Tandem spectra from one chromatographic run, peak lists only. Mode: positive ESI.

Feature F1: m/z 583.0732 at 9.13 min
81.0306;0.542,
101.0725;0.206,
115.0754;0.363,
117.0919;1.000,
157.1030;0.245,
157.1218;0.265,
175.1360;0.618,
186.1211;0.546,
195.1481;0.311,
214.1417;0.294,
215.1436;0.261,
228.1476;0.327,
233.1748;0.239,
247.8311;0.405,
267.1708;0.255,
273.1826;0.438,
282.2729;0.255,
302.2159;0.206,
306.8800;0.190,
310.3117;0.235,
331.2195;0.193,
351.2293;0.418,
409.2806;0.242,
409.7649;0.258,
438.2871;0.203,
445.2798;0.274,
447.2874;0.654,
448.3007;0.190,
466.8008;0.206,
467.3110;0.252,
505.3343;0.311,
506.3376;0.196,
545.8666;0.203,
554.3681;0.203,
561.3535;0.193,
563.3699;0.320

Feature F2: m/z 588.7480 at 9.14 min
81.0318;0.549,
99.0834;0.496,
117.0901;0.739,
157.1032;0.257,
175.1328;0.628,
186.1248;0.394,
215.1423;0.491,
228.8194;0.310,
244.1625;0.252,
247.8295;0.487,
248.1589;0.398,
267.1751;0.611,
273.1889;0.460,
291.2101;0.301,
302.2122;0.270,
302.7043;0.296,
310.3100;0.270,
350.2131;0.292,
389.2495;0.947,
409.2708;0.651,
447.2916;1.000,
505.3387;0.509,
525.3527;0.252,
561.3570;0.283,
563.3773;0.664,
564.3711;0.283,
585.7842;0.270,
586.4224;0.288

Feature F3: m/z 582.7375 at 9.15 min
81.0296;0.782,
101.0967;0.368,
115.0723;0.246,
117.0897;0.645,
157.1219;0.414,
175.1334;0.604,
186.1238;0.969,
195.8060;0.333,
204.1543;0.215,
215.1420;0.981,
233.1722;0.595,
244.1714;1.000,
247.8307;0.735,
248.1688;0.312,
267.1772;0.495,
273.1853;0.601,
282.2784;0.408,
287.1932;0.290,
302.2026;0.595,
306.2029;0.255,
313.1965;0.237,
325.2172;0.302,
337.1156;0.215,
380.2514;0.745,
389.2527;0.511,
409.2681;0.458,
409.7689;0.380,
438.2899;0.243,
438.7852;0.424,
447.2937;0.829,
467.3075;0.455,
505.3304;0.617,
506.3378;0.393,
563.3853;0.620,
579.5345;0.268,
580.5544;0.237

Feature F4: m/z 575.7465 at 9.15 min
81.0312;0.216,
87.0424;0.117,
99.0775;0.422,
108.0862;1.000,
115.0737;0.216,
117.0906;0.922,
137.1058;0.406,
156.0937;0.122,
157.1216;0.247,
166.1282;0.272,
175.1327;0.868,
185.1172;0.129,
186.1232;0.175,
195.8042;0.156,
206.1431;0.288,
215.1499;0.251,
224.1723;0.143,
233.1727;0.412,
234.8385;0.152,
244.1687;0.115,
253.1961;0.242,
261.1043;0.150,
282.2755;0.113,
302.2090;0.104,
313.2003;0.122,
331.2125;0.120,
337.1057;0.159,
389.2529;0.186,
425.3146;0.134,
447.2668;0.101,
447.2990;0.193,
448.2978;0.104,
505.3325;0.221,
563.3768;0.230,
573.3547;0.145,
573.4146;0.108

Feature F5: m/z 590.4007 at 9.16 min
81.0309;0.040,
99.0806;0.020,
115.0743;0.015,
117.0909;0.042,
157.1033;0.031,
175.1305;0.020,
186.1229;0.036,
215.1429;0.034,
233.1733;0.032,
244.1631;0.024,
247.8318;0.046,
248.1628;0.033,
267.1750;0.018,
273.1853;0.016,
305.8687;0.015,
310.3120;0.036,
313.2024;0.017,
351.2380;0.016,
371.2414;0.035,
389.2524;0.049,
409.2731;0.026,
429.2726;0.017,
438.2861;0.017,
438.7965;0.017,
447.2920;0.040,
467.3094;0.028,
503.3152;0.016,
505.3337;0.023,
563.3742;0.035,
587.5485;0.345,
588.3996;0.022,
588.5523;0.221,
588.7599;0.016,
590.4014;1.000

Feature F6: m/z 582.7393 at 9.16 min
81.0299;0.455,
99.0798;0.438,
115.0747;0.192,
117.0910;1.000,
137.1098;0.169,
157.1040;0.383,
157.1208;0.316,
175.1349;0.274,
186.1248;0.406,
215.1454;0.597,
228.8147;0.316,
233.1712;0.301,
242.2872;0.187,
244.1626;0.256,
247.8314;0.709,
273.1859;0.530,
302.2082;0.333,
322.2059;0.187,
324.2874;0.187,
342.2177;0.259,
351.7335;0.202,
371.2378;0.264,
379.2364;0.204,
380.2474;0.216,
389.2538;0.545,
409.2667;0.206,
409.7733;0.206,
438.2852;0.209,
447.2902;0.614,
467.3084;0.495,
487.3281;0.234,
505.3310;0.381,
545.3522;0.229,
554.3842;0.206,
563.3701;0.221,
580.3829;0.254

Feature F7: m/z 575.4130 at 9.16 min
79.0662;0.113,
81.0322;0.301,
99.0813;0.155,
108.0854;0.688,
115.0751;0.159,
117.0907;1.000,
137.1058;0.509,
157.1023;0.118,
157.1243;0.255,
166.1286;0.382,
175.1323;0.631,
186.1241;0.302,
195.1453;0.136,
195.8033;0.338,
204.1582;0.129,
215.1498;0.297,
233.1752;0.256,
243.1625;0.118,
259.8508;0.133,
273.1831;0.105,
273.2057;0.109,
282.2937;0.118,
302.2028;0.105,
331.2030;0.188,
337.1059;0.286,
349.2548;0.124,
365.1298;0.140,
389.2437;0.135,
425.3088;0.103,
429.2809;0.118,
445.2706;0.157,
447.2896;0.310,
505.3338;0.286,
506.3382;0.175,
563.3844;0.153,
573.3582;0.122

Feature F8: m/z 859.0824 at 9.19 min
81.0302;0.132,
87.0437;0.240,
99.0795;0.354,
101.0958;0.342,
115.0747;0.196,
117.0904;0.600,
157.1213;0.264,
159.1359;0.164,
175.1335;0.493,
186.1242;0.332,
215.1452;0.373,
233.1751;0.432,
244.1653;0.448,
273.1872;0.467,
291.2122;0.145,
302.2095;0.338,
331.2250;0.325,
360.2524;0.134,
389.2533;0.315,
447.2935;0.313,
505.3348;0.475,
563.3771;0.398,
619.4020;0.151,
621.4176;0.479,
622.4250;0.142,
679.4593;0.401,
737.5035;0.369,
738.5070;0.178,
795.5452;0.349,
853.5904;0.257,
855.6450;0.134,
856.1066;0.226,
856.6052;0.228,
857.0983;0.129,
857.5695;0.196,
859.0806;1.000

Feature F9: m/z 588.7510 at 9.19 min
81.0310;0.692,
117.0926;0.493,
157.1072;0.811,
175.1337;0.498,
185.1126;0.343,
186.1236;0.861,
206.1417;0.388,
215.1450;0.786,
228.8127;0.423,
235.1675;0.338,
244.1676;0.622,
247.8323;0.388,
248.1617;0.348,
267.1734;1.000,
273.1853;0.886,
286.8648;0.468,
291.2160;0.413,
306.2099;0.333,
325.2215;0.398,
342.2114;0.343,
371.2421;0.702,
389.2498;0.393,
409.2767;0.507,
438.2896;0.433,
447.2879;0.657,
448.2994;0.438,
467.3107;0.762,
503.3130;0.468,
505.3302;0.747,
563.3746;0.737,
585.4536;0.398

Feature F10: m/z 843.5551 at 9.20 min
81.0309;0.051,
87.0441;0.188,
99.0799;0.030,
101.0959;0.019,
115.0741;0.028,
117.0904;0.050,
157.1203;0.022,
175.1317;0.027,
200.1226;0.043,
203.1238;0.023,
229.1413;0.036,
233.1757;0.019,
258.1627;0.043,
261.1713;0.023,
287.1843;0.052,
316.2021;0.022,
337.1051;0.020,
399.2377;0.024,
417.2438;0.036,
475.2924;0.020,
533.3262;0.024,
649.4108;0.017,
792.0359;0.018,
820.5541;0.070,
821.0561;0.055,
821.5568;0.017,
822.0610;0.018,
839.6035;0.019,
840.6239;0.018,
840.8936;0.039,
841.0790;0.320,
841.2302;0.028,
841.4872;0.030,
841.5817;0.387,
841.9132;0.042,
843.5578;1.000

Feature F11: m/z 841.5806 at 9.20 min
81.0313;0.069,
87.0444;0.746,
157.1235;0.072,
175.1333;0.080,
200.1210;0.058,
203.1229;0.082,
229.1400;0.078,
233.1710;0.087,
255.1588;0.062,
258.1648;0.083,
287.1845;0.084,
341.1944;0.082,
365.1454;0.096,
399.2309;0.077,
475.2868;0.080,
533.3185;0.074,
533.3404;0.077,
649.4156;0.091,
707.4494;0.062,
762.5239;0.055,
820.5511;0.243,
821.0547;0.124,
821.5689;0.077,
822.0529;0.098,
838.5320;0.083,
838.5964;0.190,
839.1009;0.263,
839.2482;0.054,
839.6138;0.116,
841.5828;1.000

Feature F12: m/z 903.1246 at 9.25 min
81.0318;0.030,
99.0779;0.022,
101.0958;0.033,
115.0784;0.027,
117.0898;0.079,
175.1302;0.049,
233.1687;0.031,
253.1017;0.028,
291.2122;0.029,
302.2037;0.023,
360.2487;0.027,
387.2318;0.030,
389.2489;0.038,
389.7783;0.023,
445.2747;0.034,
447.2923;0.031,
505.3325;0.043,
561.3688;0.023,
563.3608;0.045,
588.5580;0.023,
621.4248;0.051,
623.2521;0.040,
679.4495;0.034,
873.6169;0.054,
899.1415;0.039,
899.6301;0.093,
899.6753;0.111,
899.9503;0.044,
900.0712;0.025,
900.1422;0.121,
900.2545;0.024,
900.2890;0.028,
900.6521;0.195,
901.1462;0.095,
901.6214;0.158,
903.1255;1.000

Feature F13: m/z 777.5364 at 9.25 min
81.0302;0.146,
87.0444;0.077,
101.0821;0.034,
113.0582;0.033,
115.0706;0.031,
117.0880;0.106,
157.1054;0.035,
175.1298;0.049,
177.1109;0.031,
200.1234;0.031,
206.1368;0.080,
235.1615;0.035,
237.0815;0.029,
271.9036;0.038,
293.2033;0.042,
294.2107;0.039,
316.2098;0.034,
336.2028;0.034,
337.1031;0.046,
397.3121;0.029,
417.0098;0.037,
495.2549;0.031,
693.9871;0.061,
715.5413;0.033,
748.0093;0.034,
773.5951;0.069,
774.0761;0.031,
774.5412;0.090,
774.6020;0.047,
775.0522;0.104,
775.5721;0.138,
777.5378;1.000

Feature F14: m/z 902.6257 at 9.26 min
99.0801;0.035,
115.0754;0.017,
117.0915;0.078,
175.1333;0.023,
215.1413;0.022,
233.1786;0.022,
244.1658;0.020,
293.2083;0.016,
302.2063;0.017,
337.0977;0.016,
389.2475;0.022,
445.2766;0.018,
447.3049;0.019,
563.3687;0.017,
587.5508;0.039,
619.4211;0.017,
621.4186;0.025,
622.4213;0.016,
737.4966;0.021,
738.4969;0.017,
796.5389;0.018,
853.5966;0.021,
891.6443;0.016,
892.1420;0.015,
899.1400;0.043,
899.6564;0.070,
899.9438;0.019,
900.1437;0.303,
900.2774;0.022,
900.6466;0.363,
900.7940;0.017,
902.6234;1.000

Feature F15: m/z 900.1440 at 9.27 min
81.0302;0.140,
87.0449;0.121,
99.0763;0.100,
117.0902;0.491,
157.1092;0.117,
175.1365;0.200,
233.1780;0.198,
255.1497;0.102,
273.1920;0.098,
331.2104;0.140,
389.2481;0.253,
429.2768;0.113,
430.2987;0.094,
447.2878;0.200,
505.3349;0.094,
563.3733;0.195,
587.5436;0.104,
619.4078;0.102,
621.4135;0.232,
679.4548;0.119,
735.4459;0.091,
735.4888;0.091,
737.5043;0.172,
738.5046;0.130,
795.5616;0.104,
796.5552;0.159,
814.5349;0.087,
815.5493;0.085,
816.5634;0.115,
841.9091;0.123,
853.5934;0.093,
879.0954;0.091,
895.6891;0.123,
897.6558;0.255,
898.3182;0.096,
900.1448;1.000

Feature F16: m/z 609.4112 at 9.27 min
87.0444;0.049,
108.0863;0.046,
117.0928;0.051,
159.1305;0.036,
175.1308;0.108,
186.1236;0.146,
233.1719;0.059,
244.1733;0.047,
267.1806;0.081,
273.1903;0.037,
283.2574;0.037,
350.7379;0.038,
351.2309;0.052,
429.2916;0.045,
447.2924;0.111,
525.3672;0.045,
532.8367;0.045,
575.5521;0.045,
594.7466;0.046,
606.7513;0.039,
609.4140;1.000

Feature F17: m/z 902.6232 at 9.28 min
87.0444;0.011,
99.0783;0.009,
115.0732;0.015,
117.0927;0.021,
133.0845;0.011,
157.1231;0.012,
175.1295;0.016,
186.1225;0.023,
193.8706;0.009,
233.1733;0.017,
244.1691;0.012,
313.1990;0.024,
389.2516;0.016,
445.2785;0.011,
447.2930;0.019,
505.3337;0.034,
561.3615;0.015,
563.3741;0.020,
587.5502;0.020,
621.4210;0.026,
622.4160;0.021,
679.4681;0.020,
680.4727;0.015,
737.5018;0.016,
738.4882;0.016,
853.5793;0.009,
891.6215;0.010,
892.1345;0.020,
898.6788;0.012,
899.1336;0.022,
899.6400;0.043,
899.9827;0.015,
900.1443;0.175,
900.6474;0.239,
901.0438;0.015,
902.6249;1.000

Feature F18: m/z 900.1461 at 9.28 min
87.0431;0.091,
115.0769;0.125,
117.0901;0.430,
133.0872;0.082,
175.1299;0.145,
233.1793;0.144,
389.2485;0.125,
390.2648;0.086,
418.2905;0.084,
447.2966;0.170,
448.2919;0.082,
505.3373;0.218,
563.3785;0.181,
587.5511;0.127,
619.4012;0.099,
621.4211;0.184,
679.4564;0.174,
737.5033;0.220,
738.5050;0.109,
793.5282;0.096,
795.5443;0.229,
841.2361;0.081,
878.6082;0.099,
889.6499;0.085,
892.6501;0.088,
896.6472;0.109,
896.6961;0.091,
897.6691;0.284,
898.1625;0.243,
900.1447;1.000

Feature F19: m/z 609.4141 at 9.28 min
81.0307;0.081,
108.0819;0.032,
115.0793;0.030,
117.0899;0.143,
157.1017;0.049,
185.1164;0.056,
186.1230;0.128,
232.1210;0.037,
248.1674;0.066,
267.1802;0.058,
313.1888;0.028,
331.2119;0.058,
351.2301;0.035,
389.2495;0.066,
411.2519;0.030,
438.7872;0.052,
447.2960;0.052,
488.3290;0.041,
546.3284;0.029,
554.3817;0.029,
594.0090;0.033,
609.4145;1.000

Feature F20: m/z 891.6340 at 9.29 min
81.0302;0.192,
87.0441;0.292,
99.0794;0.333,
101.0959;0.394,
115.0750;0.323,
117.0908;1.000,
157.1213;0.234,
159.1368;0.197,
175.1330;0.822,
186.1242;0.399,
215.1449;0.435,
233.1744;0.582,
244.1653;0.785,
272.1789;0.206,
273.1872;0.586,
291.2181;0.329,
301.2042;0.221,
302.2075;0.607,
302.7104;0.195,
311.2167;0.152,
331.2225;0.186,
360.2472;0.287,
389.2509;0.210,
418.2968;0.167,
447.3018;0.215,
505.3376;0.255,
563.3773;0.296,
621.4237;0.229,
679.4574;0.177,
680.4671;0.189,
737.5009;0.271,
795.5504;0.252,
853.5875;0.176,
888.1078;0.297,
888.6048;0.280,
889.6620;0.301

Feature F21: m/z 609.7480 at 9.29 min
87.0443;0.058,
117.0901;0.067,
175.0959;0.030,
175.1308;0.050,
185.1175;0.047,
186.1183;0.038,
215.1445;0.031,
228.8158;0.038,
233.1726;0.062,
247.8291;0.072,
302.7125;0.027,
305.8699;0.029,
364.2406;0.032,
429.2888;0.047,
503.4138;0.030,
506.3295;0.031,
561.3657;0.027,
563.3755;0.045,
602.4144;0.029,
607.4246;0.030,
607.5726;0.028,
607.6455;0.028,
609.7487;1.000

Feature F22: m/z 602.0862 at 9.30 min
81.0306;0.266,
87.0426;0.099,
99.0804;0.196,
115.0741;0.109,
117.0902;0.794,
157.1239;0.161,
175.1304;0.186,
186.1223;0.404,
214.1426;0.113,
215.1465;0.093,
233.1765;0.408,
244.1648;0.091,
247.8282;0.245,
248.1615;0.120,
267.1745;0.200,
273.1880;0.318,
319.1884;1.000,
320.1959;0.163,
379.2386;0.107,
380.2472;0.159,
389.2519;0.155,
390.2423;0.130,
409.2698;0.118,
409.7644;0.091,
437.2813;0.111,
438.2969;0.177,
447.2953;0.330,
467.3051;0.142,
505.3339;0.136,
525.3579;0.124,
545.3416;0.103,
554.3755;0.120,
563.3731;0.130

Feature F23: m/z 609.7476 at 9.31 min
81.0294;0.053,
87.0440;0.031,
99.0786;0.035,
117.0918;0.067,
157.1237;0.022,
175.1344;0.066,
186.1218;0.055,
215.1456;0.049,
233.1695;0.037,
244.1633;0.027,
247.8288;0.051,
248.1595;0.032,
267.1779;0.051,
286.8595;0.038,
302.2064;0.020,
305.8752;0.026,
306.2065;0.025,
331.2130;0.033,
371.2410;0.022,
389.2496;0.029,
409.7698;0.021,
429.2822;0.028,
447.2812;0.020,
496.3230;0.024,
505.3311;0.028,
561.3613;0.022,
563.3766;0.043,
603.4296;0.019,
609.7483;1.000

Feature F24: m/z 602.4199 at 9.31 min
81.0294;0.384,
99.0799;0.308,
101.0950;0.229,
117.0918;0.875,
175.1310;0.403,
186.1235;0.606,
214.1396;0.348,
215.1469;0.223,
228.8167;0.371,
233.1730;0.328,
243.1597;0.302,
244.1612;0.292,
247.8329;0.371,
248.1628;0.587,
267.1789;0.485,
273.1876;0.462,
302.2109;0.518,
302.7128;0.246,
305.8835;0.249,
319.1893;1.000,
351.2271;0.223,
351.7302;0.272,
371.2400;0.489,
380.7489;0.282,
389.2447;0.354,
408.2581;0.259,
409.2647;0.361,
410.2741;0.239,
437.2831;0.272,
438.2964;0.315,
438.7905;0.318,
445.2796;0.249,
447.2936;0.633,
505.3360;0.682,
598.7242;0.259,
599.7402;0.344

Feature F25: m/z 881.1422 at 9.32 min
87.0450;0.173,
99.0802;0.321,
101.0975;0.193,
108.0856;0.269,
115.0743;0.295,
117.0908;1.000,
137.1073;0.148,
157.1208;0.309,
159.1363;0.211,
166.1262;0.141,
173.1157;0.068,
175.1315;0.840,
176.1367;0.135,
195.1468;0.166,
204.1537;0.258,
215.1642;0.078,
224.1687;0.101,
227.2025;0.075,
231.1591;0.062,
233.1745;0.861,
234.1766;0.096,
262.1928;0.263,
291.2155;0.545,
291.7178;0.105,
300.2260;0.070,
320.2388;0.203,
349.2572;0.280,
367.2609;0.068,
378.2791;0.064,
407.3073;0.098,
465.3414;0.113,
483.3497;0.081,
541.3998;0.083,
542.3891;0.082,
878.6037;0.078,
879.5695;0.065

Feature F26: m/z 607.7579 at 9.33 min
81.0330;0.430,
99.0803;0.311,
115.0748;0.295,
117.0886;0.596,
157.1052;0.487,
185.1179;0.285,
186.1267;0.702,
215.1253;0.258,
215.1476;0.609,
233.1756;0.361,
247.8286;1.000,
267.1740;0.573,
273.1822;0.394,
305.8708;0.298,
313.1985;0.407,
325.2191;0.344,
329.1884;0.364,
351.2290;0.298,
371.2423;0.374,
389.2483;0.629,
410.2679;0.252,
447.2922;0.613,
467.8306;0.271,
505.3324;0.354,
554.3738;0.255,
563.3712;0.500,
574.3788;0.281,
604.4540;0.268

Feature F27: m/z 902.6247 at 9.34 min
99.0800;0.016,
115.0734;0.006,
117.0909;0.021,
157.1221;0.012,
175.1325;0.021,
186.1256;0.008,
233.1738;0.007,
244.1638;0.007,
273.1872;0.014,
302.2066;0.008,
331.2225;0.008,
389.2598;0.010,
445.2784;0.006,
447.2928;0.018,
505.3335;0.020,
506.3362;0.007,
563.3768;0.025,
621.4147;0.033,
622.4195;0.010,
677.4418;0.007,
679.4601;0.023,
680.4633;0.009,
737.4982;0.021,
738.5093;0.012,
795.5443;0.023,
796.5452;0.006,
853.5833;0.014,
854.5839;0.008,
891.6331;0.011,
892.1338;0.009,
898.6761;0.007,
899.1383;0.015,
899.6459;0.022,
900.1458;0.158,
900.6492;0.208,
902.6235;1.000

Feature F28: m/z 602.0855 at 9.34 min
81.0304;0.433,
99.0793;0.416,
108.0860;0.275,
115.0730;0.479,
117.0901;1.000,
137.1056;0.264,
157.1035;0.532,
175.1318;0.656,
186.1257;0.424,
215.1435;0.725,
233.1723;0.468,
244.1642;0.342,
247.8308;0.871,
248.1623;0.350,
267.1743;0.430,
286.8636;0.251,
302.2087;0.535,
313.1992;0.289,
371.2422;0.342,
380.2504;0.303,
389.2486;0.834,
409.2617;0.416,
429.2847;0.275,
438.2845;0.311,
438.7946;0.347,
447.2892;0.923,
467.3082;0.812,
467.8073;0.256,
495.3323;0.281,
496.3255;0.309,
505.3362;0.711,
525.3488;0.358,
563.3823;0.259,
599.3964;0.242,
599.7366;0.573,
600.4363;0.267

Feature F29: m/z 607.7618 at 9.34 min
81.0300;0.527,
99.0805;0.473,
115.0728;0.452,
117.0885;0.826,
157.0954;0.306,
175.1296;0.541,
186.1215;0.538,
215.1450;0.555,
228.8155;0.409,
233.1767;0.534,
244.1625;0.463,
247.8305;0.672,
248.1633;0.288,
267.1761;0.633,
267.8435;0.281,
273.1825;0.324,
286.8610;0.424,
302.2099;0.342,
313.1968;0.299,
331.2134;0.441,
371.2430;0.313,
380.2417;0.402,
389.2495;0.477,
409.2666;0.295,
409.7624;0.342,
438.2922;0.399,
447.2915;1.000,
496.3308;0.306,
505.3376;0.662,
563.3798;0.754,
605.3867;0.381

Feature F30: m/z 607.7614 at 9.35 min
81.0296;0.529,
99.0788;0.612,
101.0950;0.425,
117.0904;1.000,
157.1202;0.517,
175.1330;0.562,
186.1255;0.847,
215.1483;0.407,
233.1740;0.691,
244.1676;0.257,
247.8292;0.658,
248.1686;0.266,
267.1787;0.254,
273.1841;0.306,
305.8686;0.404,
306.2090;0.483,
313.1975;0.306,
325.2194;0.284,
331.2126;0.343,
351.2292;0.395,
351.7142;0.300,
389.2510;0.682,
438.2885;0.416,
447.2917;0.385,
467.8105;0.345,
487.3225;0.327,
496.3342;0.269,
505.3340;0.554,
506.3332;0.257,
561.3668;0.254,
563.3783;0.869,
564.3794;0.318,
604.4095;0.303

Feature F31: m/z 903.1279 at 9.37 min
87.0435;0.007,
99.0799;0.009,
117.0911;0.016,
157.1222;0.007,
175.1323;0.010,
215.1445;0.007,
233.1737;0.008,
302.2093;0.007,
313.1970;0.006,
331.2132;0.007,
389.2515;0.013,
447.2968;0.014,
503.3201;0.008,
505.3362;0.018,
506.3367;0.006,
563.3768;0.022,
564.3824;0.007,
621.4188;0.022,
622.4266;0.008,
679.4611;0.023,
680.4628;0.011,
737.5035;0.027,
738.5051;0.010,
795.5468;0.016,
796.5452;0.007,
853.5876;0.014,
891.6276;0.009,
892.6400;0.006,
899.1520;0.007,
899.6403;0.010,
900.0414;0.007,
900.1482;0.171,
900.6487;0.155,
901.1534;0.094,
901.6238;0.084,
903.1278;1.000

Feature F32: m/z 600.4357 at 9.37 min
81.0315;0.963,
87.0436;0.547,
99.0783;0.345,
101.0949;0.278,
115.0753;0.355,
117.0900;0.850,
137.1071;0.392,
157.1033;0.404,
157.1227;0.463,
175.1319;0.825,
177.1227;0.283,
186.1268;0.665,
215.1475;0.596,
228.8185;0.365,
233.1727;0.453,
244.1654;0.744,
247.8281;1.000,
248.1632;0.537,
267.1799;0.562,
273.1894;0.705,
331.2143;0.547,
380.2459;0.646,
389.2486;0.862,
390.2534;0.330,
409.2692;0.729,
409.7741;0.384,
438.2905;0.633,
438.7780;0.281,
445.2795;0.325,
447.2936;0.877,
467.3070;0.648,
496.3296;0.347,
496.8288;0.399,
505.3329;0.554,
563.3771;0.276,
598.4553;0.281

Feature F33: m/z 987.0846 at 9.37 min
901.1804;0.023,
901.6246;0.084,
902.1297;0.074,
902.6270;0.984,
903.1289;1.000,
903.6282;0.468,
903.8033;0.032,
904.1306;0.222,
904.6339;0.090,
905.1393;0.021

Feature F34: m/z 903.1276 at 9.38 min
87.0437;0.007,
99.0797;0.008,
117.0907;0.012,
175.1319;0.013,
186.1223;0.007,
233.1739;0.006,
244.1661;0.007,
273.1865;0.006,
313.1963;0.006,
331.2208;0.007,
389.2543;0.018,
447.2929;0.019,
505.3384;0.020,
563.3808;0.022,
564.3824;0.009,
619.4011;0.006,
621.4194;0.022,
622.4207;0.008,
679.4625;0.028,
680.4671;0.007,
737.5037;0.027,
738.5060;0.011,
795.5447;0.025,
796.5513;0.008,
853.5844;0.016,
891.6371;0.010,
892.1377;0.011,
899.1278;0.006,
899.6418;0.011,
900.1487;0.185,
900.6515;0.179,
901.1495;0.097,
903.1273;1.000

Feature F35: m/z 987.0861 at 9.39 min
337.1071;0.026,
901.6112;0.060,
902.1252;0.061,
902.6266;0.935,
902.7222;0.021,
902.8582;0.022,
903.0377;0.046,
903.1275;1.000,
903.2271;0.026,
903.4690;0.021,
903.6310;0.437,
904.1304;0.221,
904.6432;0.062,
905.1133;0.033

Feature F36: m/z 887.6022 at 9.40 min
81.0304;0.143,
87.0444;0.248,
99.0802;0.272,
101.0960;0.326,
115.0749;0.215,
117.0903;0.738,
157.1055;0.134,
157.1219;0.285,
159.1378;0.206,
175.1324;0.506,
186.1231;0.312,
215.1436;0.420,
233.1745;0.427,
244.1667;0.480,
270.7086;0.134,
273.1861;0.375,
291.2189;0.148,
302.2068;0.352,
331.2263;0.304,
360.2461;0.155,
389.2505;0.401,
447.2934;0.336,
448.2924;0.128,
505.3341;0.418,
563.3758;0.489,
621.4214;0.455,
622.4192;0.154,
679.4639;0.509,
680.4614;0.142,
737.5013;0.367,
738.5019;0.161,
795.5395;0.306,
853.5817;0.286,
885.1182;0.172,
885.6248;0.262,
887.6014;1.000

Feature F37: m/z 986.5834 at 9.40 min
87.0425;0.022,
900.6646;0.028,
901.6104;0.055,
902.1211;0.037,
902.6253;0.917,
903.1253;1.000,
903.6286;0.489,
903.7671;0.023,
904.1309;0.266,
904.6307;0.039,
982.6702;0.024,
983.1240;0.022

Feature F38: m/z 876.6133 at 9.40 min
87.0434;0.174,
99.0797;0.166,
101.0976;0.215,
108.0853;0.187,
115.0741;0.163,
117.0897;0.278,
135.1023;0.063,
137.1051;0.043,
157.1219;0.162,
159.1369;0.091,
166.1285;0.049,
173.1125;0.043,
175.1311;0.309,
176.1394;0.051,
195.1490;0.072,
204.1555;0.192,
229.1452;0.121,
233.1728;0.314,
262.1912;0.156,
287.1921;0.062,
291.2182;0.195,
349.2556;0.060,
407.2968;0.045,
417.2399;0.045,
425.3010;0.050,
475.2892;0.052,
849.5710;0.115,
850.0748;0.065,
850.5725;0.064,
851.0801;0.043,
872.5770;0.895,
873.0771;1.000,
873.5840;0.710,
874.0887;0.535,
874.5974;0.227,
875.1080;0.069

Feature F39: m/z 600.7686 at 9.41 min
81.0312;0.488,
87.0446;0.284,
99.0789;0.625,
115.0732;0.271,
117.0909;1.000,
157.1061;0.400,
175.1307;0.455,
186.1243;0.711,
215.1452;0.416,
228.8197;0.303,
233.1772;0.430,
244.1676;0.209,
247.8308;0.744,
248.1633;0.438,
267.1763;0.269,
273.1793;0.269,
302.2067;0.326,
302.7106;0.306,
313.1982;0.423,
331.2063;0.229,
351.2223;0.331,
380.2512;0.381,
380.7625;0.226,
389.2525;0.440,
409.2636;0.425,
409.7711;0.291,
438.2888;0.423,
438.7891;0.236,
447.2943;0.776,
467.3088;0.318,
467.8065;0.331,
496.3290;0.254,
496.8351;0.209,
505.3365;0.679,
506.3383;0.226,
563.3777;0.488

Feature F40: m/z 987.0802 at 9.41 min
864.6578;0.021,
902.1158;0.036,
902.5206;0.039,
902.6259;0.983,
903.1242;1.000,
903.2513;0.025,
903.5502;0.021,
903.6271;0.415,
903.9644;0.020,
904.1281;0.168,
904.6335;0.066,
905.1267;0.029,
982.6392;0.027

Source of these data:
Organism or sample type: Homo sapiens
MS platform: maXis
Sample: material: feces
Study: Danone fermentation study
